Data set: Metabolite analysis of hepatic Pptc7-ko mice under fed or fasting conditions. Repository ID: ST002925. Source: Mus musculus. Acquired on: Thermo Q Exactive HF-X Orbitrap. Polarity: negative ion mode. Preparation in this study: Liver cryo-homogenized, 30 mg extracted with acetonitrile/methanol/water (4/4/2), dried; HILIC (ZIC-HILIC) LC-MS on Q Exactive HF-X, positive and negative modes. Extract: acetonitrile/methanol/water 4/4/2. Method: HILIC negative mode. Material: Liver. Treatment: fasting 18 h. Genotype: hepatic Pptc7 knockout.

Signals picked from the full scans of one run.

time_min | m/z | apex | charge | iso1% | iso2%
11.15 | 405.0312 | 1.6e6 | - | - | -
11.15 | 574.9708 | 1.5e6 | 1 | 44 | -
11.15 | 436.9726 | 1.5e6 | - | - | -
11.15 | 504.9796 | 1.4e6 | - | - | -
11.15 | 669.0464 | 1.3e6 | - | - | -
11.15 | 748.9865 | 1.2e6 | - | - | -
11.15 | 427.0012 | 1.2e6 | - | - | -
11.15 | 211.0006 | 1.2e6 | - | - | -
11.15 | 171.0402 | 8.0e5 | - | - | -
11.15 | 323.3985 | 7.8e5 | - | - | -
11.15 | 349.0252 | 7.5e5 | - | - | -
11.15 | 582.9573 | 6.2e5 | - | - | -
11.15 | 257.0427 | 5.9e5 | - | - | -
11.15 | 159.0654 | 5.8e5 | - | - | -
11.16 | 239.0227 | 5.3e6 | 1 | 9 | -
11.16 | 496.9937 | 4.5e6 | 1 | 21 | -
11.16 | 422.5285 | 3.0e6 | 2 | 30 | -
11.16 | 652.9488 | 7.1e5 | - | - | -
11.16 | 111.0074 | 5.8e5 | - | - | -
11.17 | 435.0206 | 5.5e6 | 1 | 13 | -
11.17 | 269.0334 | 2.9e6 | - | - | -
11.17 | 322.6526 | 1.7e6 | - | - | -
11.17 | 91.0290 | 1.1e6 | - | - | -
11.17 | 279.5662 | 1.0e6 | - | - | -
11.17 | 323.4105 | 7.4e5 | - | - | -
11.17 | 272.0536 | 6.4e5 | - | - | -
11.18 | 554.9542 | 3.6e6 | 1 | 20 | -
11.18 | 500.9309 | 2.9e6 | 1 | 26 | -
11.18 | 268.9363 | 2.6e6 | - | - | -
11.18 | 295.0332 | 1.2e6 | - | - | -
11.18 | 440.9045 | 1.1e6 | - | - | -
11.18 | 443.5064 | 9.1e5 | - | - | -
11.18 | 335.9017 | 8.7e5 | - | - | -
11.18 | 76.9689 | 8.1e5 | - | - | -
11.18 | 262.0566 | 7.7e5 | - | - | -
11.18 | 211.9098 | 7.1e5 | - | - | -
11.18 | 476.9766 | 6.6e5 | - | - | -
11.18 | 404.8838 | 6.0e5 | - | - | -
11.18 | 304.1034 | 5.9e5 | - | - | -
11.18 | 344.9170 | 4.7e6 | 1 | 16 | -
11.18 | 326.9062 | 4.7e6 | 1 | 21 | 10
11.18 | 222.9773 | 4.0e6 | - | - | -
11.18 | 267.9390 | 3.1e6 | 1 | 23 | -
11.18 | 386.9831 | 2.8e6 | 1 | 13 | -
11.18 | 264.9337 | 2.2e6 | - | - | -
11.18 | 420.8887 | 1.9e6 | - | - | -
11.18 | 188.0557 | 1.8e6 | - | - | -
11.18 | 170.9511 | 1.7e6 | - | - | -
11.18 | 313.0596 | 1.6e6 | - | - | -
11.18 | 156.9354 | 1.5e6 | - | - | -
11.18 | 196.8942 | 1.1e6 | - | - | -
11.18 | 248.9289 | 1.1e6 | - | - | -
11.18 | 360.9216 | 1.1e6 | - | - | -
11.18 | 622.9907 | 9.8e5 | - | - | -
11.18 | 370.9127 | 9.8e5 | - | - | -
11.18 | 276.9312 | 9.6e5 | - | - | -
11.18 | 296.0439 | 9.0e5 | - | - | -
11.18 | 289.8875 | 8.8e5 | - | - | -
11.18 | 366.8648 | 7.9e5 | - | - | -
11.18 | 307.9880 | 7.4e5 | - | - | -
11.18 | 85.0032 | 7.0e5 | - | - | -
11.18 | 300.9547 | 6.4e5 | - | - | -
11.18 | 536.9430 | 6.1e5 | - | - | -
11.19 | 300.5022 | 3.6e6 | 2 | 31 | -
11.19 | 166.0171 | 2.4e6 | - | - | -
11.19 | 140.9602 | 2.2e6 | - | - | -
11.19 | 492.0662 | 1.9e6 | 1 | 18 | -
11.19 | 252.9144 | 1.9e6 | - | - | -
11.19 | 152.0014 | 1.5e6 | - | - | -
11.19 | 131.0452 | 1.4e6 | - | - | -
11.19 | 598.0005 | 1.0e6 | - | - | -
11.19 | 99.0076 | 9.5e5 | - | - | -
11.19 | 158.9381 | 8.0e5 | - | - | -
11.19 | 327.9983 | 7.2e5 | - | - | -
11.19 | 616.9814 | 6.7e5 | - | - | -
11.19 | 387.4839 | 6.1e5 | 2 | 60 | -
11.19 | 260.0773 | 5.8e5 | - | - | -
11.20 | 290.0879 | 4.5e6 | 1 | 15 | -
11.20 | 336.8981 | 3.8e6 | 1 | 25 | -
11.20 | 116.0706 | 2.7e6 | - | - | -
11.20 | 340.9961 | 2.2e6 | - | - | -
11.20 | 200.9932 | 1.4e6 | - | - | -
11.20 | 85.0284 | 1.3e6 | - | - | -
11.20 | 379.9848 | 1.2e6 | - | - | -
11.20 | 734.9823 | 1.1e6 | - | - | -
11.20 | 499.0603 | 9.1e5 | - | - | -
11.20 | 254.9909 | 8.5e5 | - | - | -
11.20 | 75.0076 | 8.2e5 | - | - | -
11.20 | 541.0938 | 7.8e5 | - | - | -
11.20 | 340.4982 | 7.5e5 | - | - | -
11.20 | 638.9933 | 7.2e5 | - | - | -
11.20 | 309.9879 | 6.8e5 | - | - | -
11.20 | 175.9361 | 6.1e5 | - | - | -
11.20 | 135.9441 | 5.8e5 | - | - | -
11.21 | 306.8566 | 6.5e5 | - | - | -
11.22 | 246.0616 | 3.0e6 | - | - | -
11.22 | 87.0077 | 1.7e6 | - | - | -
11.22 | 276.9782 | 1.6e6 | - | - | -
11.22 | 91.0290 | 1.2e6 | - | - | -
11.22 | 312.8555 | 1.0e6 | - | - | -
